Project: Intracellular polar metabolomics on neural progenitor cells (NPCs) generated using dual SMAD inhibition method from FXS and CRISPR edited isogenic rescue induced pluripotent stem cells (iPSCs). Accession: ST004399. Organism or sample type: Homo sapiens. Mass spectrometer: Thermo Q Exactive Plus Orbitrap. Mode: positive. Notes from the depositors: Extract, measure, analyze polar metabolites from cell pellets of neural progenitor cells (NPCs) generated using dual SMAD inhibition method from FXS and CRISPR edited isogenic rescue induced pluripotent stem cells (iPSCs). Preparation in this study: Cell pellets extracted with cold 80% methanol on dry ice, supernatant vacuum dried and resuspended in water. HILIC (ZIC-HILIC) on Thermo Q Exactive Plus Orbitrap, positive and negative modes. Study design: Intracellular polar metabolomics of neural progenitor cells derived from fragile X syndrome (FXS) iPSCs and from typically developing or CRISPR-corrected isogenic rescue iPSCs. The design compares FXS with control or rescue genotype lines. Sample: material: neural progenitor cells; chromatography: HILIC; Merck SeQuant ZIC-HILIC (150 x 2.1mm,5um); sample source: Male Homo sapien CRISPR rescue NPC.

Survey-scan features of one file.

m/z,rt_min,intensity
125.071,0.29,2.4e6
95.061,0.31,8.8e5
95.061,0.41,8.4e5
122.081,0.45,5.5e6
114.066,0.50,1.1e6
122.081,0.60,6.1e6
88.076,0.60,4.6e6
95.061,0.60,8.4e5
125.071,0.62,2.5e6
95.061,0.69,8.8e5
73.077,0.69,7.3e5
125.071,0.74,2.4e6
130.159,0.81,1.3e7
110.060,0.81,1.6e6
96.045,0.81,1.5e6
90.092,0.81,1.4e6
131.162,0.83,1.1e6
90.092,0.95,1.2e6
146.081,0.95,9.5e5
88.076,1.05,4.5e6
95.061,1.10,8.1e5
114.066,1.12,1.1e6
90.092,1.17,1.2e6
74.097,1.24,2.3e6
95.061,1.31,1.0e6
145.133,1.31,9.7e5
88.076,1.36,4.6e6
138.102,1.48,7.0e5
72.081,1.53,7.6e5
237.196,1.60,9.5e5
122.081,1.72,8.9e6
125.071,1.72,2.6e6
339.289,1.79,2.7e6
840.574,1.79,1.0e6
627.534,1.81,1.7e6
788.544,1.81,1.6e6
504.323,1.81,1.3e6
812.543,1.81,1.3e6
790.559,1.81,1.1e6
814.558,1.81,9.8e5
